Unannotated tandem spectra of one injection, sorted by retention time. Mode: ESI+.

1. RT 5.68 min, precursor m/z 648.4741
99.078; 18
108.083; 93
115.070; 19
117.088; 67
137.104; 47
166.127; 17
175.131; 97
204.153; 32
233.173; 50
291.194; 14
337.104; 100
338.108; 17
645.435; 16
645.480; 19

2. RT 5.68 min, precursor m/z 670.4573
215.012; 3
244.161; 2
346.160; 3
389.258; 2
457.284; 2
667.394; 3
667.449; 20
667.501; 11
667.794; 11
667.986; 2
668.122; 15
668.185; 3
668.482; 12
670.454; 100

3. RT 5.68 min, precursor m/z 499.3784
89.055; 5
195.141; 4
261.094; 4
279.193; 4
325.169; 4
381.275; 6
423.286; 4
423.311; 5
437.348; 7
439.321; 8
496.349; 10
497.271; 4
497.367; 38
499.377; 100

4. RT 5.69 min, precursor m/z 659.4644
81.026; 31
99.076; 27
115.072; 25
117.086; 79
186.122; 90
215.144; 51
244.165; 43
389.248; 27
447.297; 34
505.336; 31
621.427; 28
657.461; 59
657.496; 100
659.459; 33

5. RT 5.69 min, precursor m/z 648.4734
99.077; 15
101.091; 12
108.083; 48
115.070; 12
117.087; 49
118.092; 12
137.103; 36
166.124; 17
175.131; 49
204.153; 14
233.174; 40
291.214; 24
337.105; 100
645.471; 14

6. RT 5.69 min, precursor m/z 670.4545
186.120; 3
244.162; 2
271.085; 2
505.326; 3
666.249; 2
667.107; 4
667.451; 29
667.787; 19
668.123; 7
668.388; 3
668.459; 7
668.631; 4
668.797; 2
670.454; 100

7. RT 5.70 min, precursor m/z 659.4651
117.087; 43
157.105; 27
175.131; 45
185.116; 23
186.121; 71
214.131; 22
215.143; 48
244.165; 52
273.187; 44
389.250; 24
447.287; 19
505.334; 26
657.489; 100
659.471; 20

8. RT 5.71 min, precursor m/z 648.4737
87.039; 15
99.077; 21
101.092; 10
108.082; 33
115.074; 15
117.087; 42
137.103; 24
145.121; 19
157.120; 15
166.129; 26
175.131; 43
204.152; 16
233.175; 34
337.105; 100

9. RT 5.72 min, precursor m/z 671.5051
157.125; 2
199.097; 2
433.343; 2
667.468; 2
667.786; 14
668.120; 12
668.455; 10
668.510; 7
668.794; 2
668.911; 2
669.377; 2
669.448; 44
669.950; 27
671.505; 100

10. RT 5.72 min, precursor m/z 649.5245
99.076; 14
108.082; 9
115.070; 10
117.088; 32
137.105; 13
145.120; 38
157.116; 9
166.126; 11
175.131; 18
204.156; 8
233.176; 16
337.106; 100
338.106; 13
647.472; 8

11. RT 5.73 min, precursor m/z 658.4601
81.026; 55
99.077; 54
115.072; 74
117.088; 85
185.114; 54
243.153; 58
244.168; 77
409.771; 56
438.285; 49
447.296; 82
525.354; 53
655.435; 100
655.484; 48
655.937; 46

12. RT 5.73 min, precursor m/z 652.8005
108.082; 13
117.087; 17
137.104; 7
145.121; 7
157.118; 7
166.126; 14
175.132; 9
186.124; 8
195.146; 7
215.148; 8
217.103; 19
233.175; 10
337.105; 100
338.109; 17

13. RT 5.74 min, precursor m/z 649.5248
87.039; 8
108.081; 11
117.087; 18
137.102; 11
145.121; 19
157.122; 7
166.127; 11
175.131; 20
233.176; 11
291.217; 8
337.105; 100
338.109; 23
646.438; 8
647.449; 16

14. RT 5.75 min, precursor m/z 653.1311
99.076; 10
108.081; 10
117.088; 9
137.103; 9
157.121; 4
166.127; 5
175.133; 11
195.147; 9
215.144; 7
217.103; 30
233.174; 10
337.104; 100
338.107; 15
651.452; 7

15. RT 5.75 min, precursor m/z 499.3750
157.082; 3
459.325; 100
460.330; 24
496.353; 5
497.354; 11
497.383; 9
499.375; 76

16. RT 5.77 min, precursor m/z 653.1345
108.081; 13
117.088; 17
137.104; 6
166.128; 12
175.129; 10
215.152; 8
217.104; 9
233.174; 10
313.200; 5
337.106; 100
338.108; 12
505.340; 9
651.443; 9
651.474; 8

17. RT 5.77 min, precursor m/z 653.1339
99.075; 9
108.081; 17
117.087; 20
137.104; 11
157.118; 10
166.126; 10
175.131; 19
195.148; 11
224.169; 8
233.172; 10
337.105; 100
338.107; 19
447.292; 10
651.453; 9

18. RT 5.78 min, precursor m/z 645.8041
87.040; 30
99.074; 24
108.080; 35
115.071; 17
117.087; 100
137.105; 51
157.120; 21
166.128; 31
175.131; 83
195.146; 18
233.176; 39
337.106; 29
367.273; 15
643.464; 49

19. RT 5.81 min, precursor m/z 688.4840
117.087; 56
157.102; 24
175.131; 61
186.123; 58
215.145; 56
233.172; 26
244.166; 37
273.188; 28
389.255; 42
505.334; 18
563.374; 20
686.444; 100
686.953; 97
688.480; 29

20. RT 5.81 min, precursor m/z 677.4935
108.082; 58
115.071; 29
117.086; 53
137.103; 41
166.126; 28
175.131; 86
204.153; 38
233.176; 60
262.198; 17
291.217; 20
337.102; 51
365.136; 100
366.141; 16
675.438; 17

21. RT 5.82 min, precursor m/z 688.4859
117.087; 19
157.100; 10
175.131; 16
185.115; 13
186.122; 40
215.146; 33
233.175; 10
244.165; 14
273.187; 14
389.251; 9
447.294; 9
505.338; 12
686.450; 100
686.950; 82

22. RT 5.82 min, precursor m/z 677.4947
108.081; 32
115.071; 12
117.086; 33
137.104; 37
157.120; 15
166.125; 30
175.131; 38
204.154; 25
233.176; 32
337.104; 64
365.136; 100
366.137; 16
675.465; 15
677.496; 14

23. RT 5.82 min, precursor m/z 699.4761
108.084; 1
233.176; 2
244.172; 2
337.102; 1
405.310; 1
455.371; 2
622.413; 1
696.444; 2
696.536; 3
697.004; 2
697.428; 2
697.507; 5
697.555; 6
699.476; 100

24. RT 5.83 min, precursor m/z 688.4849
81.027; 12
117.086; 25
157.101; 22
175.129; 17
186.123; 31
215.143; 27
233.176; 20
244.165; 16
273.188; 13
389.253; 18
447.297; 12
685.454; 12
686.452; 100
686.953; 91

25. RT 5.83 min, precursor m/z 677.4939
108.082; 45
115.071; 16
117.087; 37
137.105; 29
166.123; 26
175.130; 52
204.151; 28
233.174; 36
262.196; 16
291.216; 19
337.107; 54
338.108; 14
365.136; 100
366.139; 18

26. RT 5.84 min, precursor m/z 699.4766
157.125; 2
244.165; 2
274.193; 2
337.099; 1
349.221; 2
696.422; 2
696.492; 3
696.536; 2
696.611; 2
697.407; 1
697.464; 4
697.519; 3
697.562; 9
699.478; 100

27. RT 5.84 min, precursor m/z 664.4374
117.088; 11
177.111; 3
186.121; 5
286.858; 3
319.173; 4
360.255; 3
379.238; 3
438.285; 3
447.291; 4
661.452; 7
661.491; 4
661.953; 7
662.449; 10
664.437; 100

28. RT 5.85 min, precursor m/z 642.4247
87.040; 6
99.075; 5
108.082; 16
115.071; 5
117.087; 15
175.131; 17
233.174; 3
291.215; 2
625.449; 3
639.429; 4
639.463; 4
639.952; 4
640.454; 4
642.425; 100

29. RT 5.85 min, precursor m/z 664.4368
117.087; 12
166.126; 10
175.135; 16
177.108; 8
233.175; 8
380.245; 9
409.270; 14
496.337; 9
643.583; 8
661.436; 12
661.475; 16
661.943; 8
662.435; 16
664.436; 100

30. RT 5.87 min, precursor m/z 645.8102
99.075; 34
108.082; 56
115.071; 35
117.087; 100
137.104; 57
157.121; 19
166.125; 22
175.131; 88
204.153; 22
233.173; 58
337.103; 20
642.423; 62
642.927; 79
643.428; 75

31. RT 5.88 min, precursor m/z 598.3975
89.056; 2
156.105; 1
166.090; 1
245.096; 1
423.371; 1
497.270; 1
580.437; 2
587.424; 1
595.401; 3
595.443; 2
595.911; 3
596.416; 2
596.460; 2
598.399; 100

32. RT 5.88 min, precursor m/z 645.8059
87.039; 22
108.082; 81
115.072; 56
117.087; 100
137.102; 36
157.119; 24
166.124; 20
175.132; 94
204.155; 23
233.171; 54
291.215; 24
337.105; 23
642.423; 21
643.451; 34

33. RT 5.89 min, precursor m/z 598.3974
133.082; 7
213.011; 5
245.169; 5
273.187; 11
321.165; 7
427.365; 6
594.927; 7
595.302; 6
595.407; 8
595.461; 12
595.956; 6
596.374; 6
596.452; 9
598.393; 100

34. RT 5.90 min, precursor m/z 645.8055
87.039; 12
99.076; 16
108.082; 56
115.071; 28
117.087; 100
137.104; 42
166.126; 20
175.132; 82
195.147; 19
233.175; 61
291.213; 15
337.104; 20
407.306; 10
643.478; 21

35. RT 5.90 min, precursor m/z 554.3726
89.056; 3
133.082; 4
177.125; 5
210.118; 3
259.210; 3
277.214; 5
295.227; 4
550.634; 6
551.390; 3
551.629; 35
552.326; 7
552.404; 5
552.634; 12
554.372; 100

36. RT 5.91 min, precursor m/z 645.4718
87.039; 20
99.076; 24
101.091; 15
108.082; 81
115.071; 27
117.087; 100
137.103; 39
166.126; 27
175.132; 93
224.167; 13
233.175; 48
262.195; 12
291.217; 16
643.472; 25

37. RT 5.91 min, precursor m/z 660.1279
175.132; 47
206.138; 44
247.829; 79
267.178; 60
286.858; 45
380.249; 66
409.265; 88
438.286; 61
438.789; 44
467.307; 59
496.333; 70
621.415; 57
657.492; 45
658.423; 100

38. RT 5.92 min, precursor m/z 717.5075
115.072; 28
117.087; 73
175.132; 55
186.122; 100
215.143; 56
235.162; 30
244.165; 67
273.189; 64
302.208; 43
331.220; 28
505.332; 29
563.383; 26
679.453; 29
715.524; 50

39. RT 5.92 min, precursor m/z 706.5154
108.081; 51
115.070; 27
117.087; 60
137.103; 35
157.117; 19
175.130; 56
204.153; 39
233.174; 56
291.218; 36
337.104; 100
338.107; 19
365.136; 82
702.959; 65
703.460; 34

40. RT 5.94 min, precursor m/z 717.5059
99.075; 44
117.087; 100
157.101; 48
175.132; 55
186.122; 43
215.143; 52
244.163; 73
273.186; 53
389.257; 27
447.294; 27
505.331; 35
563.379; 28
679.460; 31
715.537; 47

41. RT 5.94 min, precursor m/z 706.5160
108.082; 76
117.087; 62
137.103; 40
166.127; 66
175.131; 100
195.150; 30
204.154; 45
233.174; 71
262.194; 32
291.217; 41
365.135; 76
702.952; 41
703.459; 43
703.509; 30

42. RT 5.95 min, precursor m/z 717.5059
117.086; 93
157.103; 66
175.129; 90
186.122; 100
215.143; 98
233.172; 51
244.166; 69
273.187; 86
389.253; 78
447.290; 65
505.329; 54
621.416; 43
679.456; 44
715.526; 69

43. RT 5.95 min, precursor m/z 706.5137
108.082; 100
115.069; 32
117.087; 76
137.105; 59
157.120; 35
166.126; 56
175.131; 78
204.151; 73
233.174; 90
262.196; 25
291.216; 37
365.136; 84
703.458; 24
703.493; 28

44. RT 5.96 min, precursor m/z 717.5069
81.027; 28
99.075; 23
117.087; 47
157.100; 29
175.132; 31
185.114; 35
186.122; 100
215.144; 72
233.172; 28
244.164; 52
273.188; 52
302.208; 37
389.255; 29
715.531; 31

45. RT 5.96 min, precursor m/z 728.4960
175.126; 2
186.125; 2
244.161; 2
365.137; 2
447.282; 2
505.333; 1
724.965; 3
725.526; 2
725.563; 3
725.980; 1
726.017; 2
726.498; 2
726.536; 2
728.496; 100

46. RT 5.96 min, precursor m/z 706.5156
108.081; 44
115.072; 38
117.088; 47
137.105; 58
157.120; 28
166.126; 45
175.131; 100
204.154; 29
233.172; 68
262.194; 22
291.220; 24
365.138; 75
366.141; 26
425.310; 20

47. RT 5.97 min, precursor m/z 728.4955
117.088; 4
175.131; 2
185.115; 1
215.145; 3
273.184; 2
337.103; 4
724.965; 3
725.516; 3
725.566; 2
726.013; 4
726.482; 2
726.518; 4
726.976; 2
728.496; 100

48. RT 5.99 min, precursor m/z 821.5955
137.106; 3
337.104; 2
365.136; 10
367.131; 2
485.322; 2
817.536; 3
817.586; 3
818.572; 4
819.069; 2
819.516; 4
819.555; 4
819.608; 4
820.033; 2
821.597; 100

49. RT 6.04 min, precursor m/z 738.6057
101.095; 23
108.083; 25
117.083; 31
137.105; 40
145.119; 100
175.131; 60
204.152; 56
233.174; 71
337.100; 71
734.542; 31
735.502; 65
735.550; 73
735.983; 25
736.553; 22

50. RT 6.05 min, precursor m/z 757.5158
108.080; 3
117.088; 3
157.123; 4
175.132; 5
186.122; 3
337.108; 5
365.137; 5
445.231; 5
446.239; 3
698.950; 3
753.555; 5
754.562; 6
755.558; 15
757.514; 100

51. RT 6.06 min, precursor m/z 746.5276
81.026; 38
117.087; 100
157.102; 33
186.122; 100
215.143; 77
233.174; 75
244.161; 54
273.186; 84
302.212; 53
389.255; 42
447.288; 37
505.335; 51
737.505; 52
743.572; 38

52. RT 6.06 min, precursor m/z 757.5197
117.087; 4
157.101; 2
215.147; 2
244.165; 2
273.184; 2
274.189; 2
445.233; 2
505.327; 2
754.585; 1
755.030; 4
755.469; 3
755.550; 4
755.599; 3
757.519; 100

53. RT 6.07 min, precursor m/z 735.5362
108.082; 78
115.070; 43
117.086; 50
137.105; 70
157.119; 44
175.131; 100
195.148; 17
204.150; 52
233.174; 82
262.196; 52
291.216; 37
407.298; 17
425.317; 33
733.494; 19

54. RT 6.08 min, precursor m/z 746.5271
99.076; 24
117.087; 50
157.120; 34
175.132; 48
186.121; 100
215.145; 38
233.173; 29
244.166; 69
273.187; 45
302.207; 27
389.251; 23
447.295; 28
563.374; 25
737.501; 22

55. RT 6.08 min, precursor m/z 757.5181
108.079; 1
117.088; 2
175.137; 1
186.125; 3
337.111; 2
445.241; 3
447.290; 2
737.504; 2
753.543; 2
754.499; 2
755.046; 3
755.523; 3
755.596; 4
757.517; 100

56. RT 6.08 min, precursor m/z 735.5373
87.038; 26
108.082; 45
115.070; 26
117.087; 64
137.104; 73
166.126; 59
175.131; 100
204.152; 34
233.174; 92
262.196; 59
291.217; 23
291.719; 20
367.269; 27
425.306; 28

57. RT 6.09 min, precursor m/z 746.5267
99.076; 36
117.086; 49
157.099; 32
175.132; 59
186.122; 100
215.145; 88
244.164; 83
273.188; 85
302.206; 46
360.254; 39
389.254; 45
447.295; 52
505.335; 33
563.378; 43

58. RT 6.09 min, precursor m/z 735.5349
87.040; 25
99.077; 23
101.093; 22
108.082; 67
115.071; 42
117.087; 77
137.104; 45
166.125; 21
175.132; 100
195.152; 29
204.152; 41
233.174; 79
262.197; 41
291.219; 24

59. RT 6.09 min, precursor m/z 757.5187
117.089; 2
157.102; 1
215.142; 2
244.171; 2
389.250; 2
505.345; 1
677.443; 1
746.519; 1
754.534; 1
754.637; 1
755.044; 3
755.548; 2
755.587; 2
757.518; 100

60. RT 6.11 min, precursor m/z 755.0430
115.072; 36
117.091; 29
157.120; 36
186.122; 47
233.162; 26
337.102; 47
360.257; 34
447.293; 26
505.328; 31
667.773; 37
751.521; 47
752.592; 32
753.486; 100
755.047; 93

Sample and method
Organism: Homo sapiens
Mass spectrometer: maXis
This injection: clinical group: healthy; material: skin
Title: DrugMetabolism
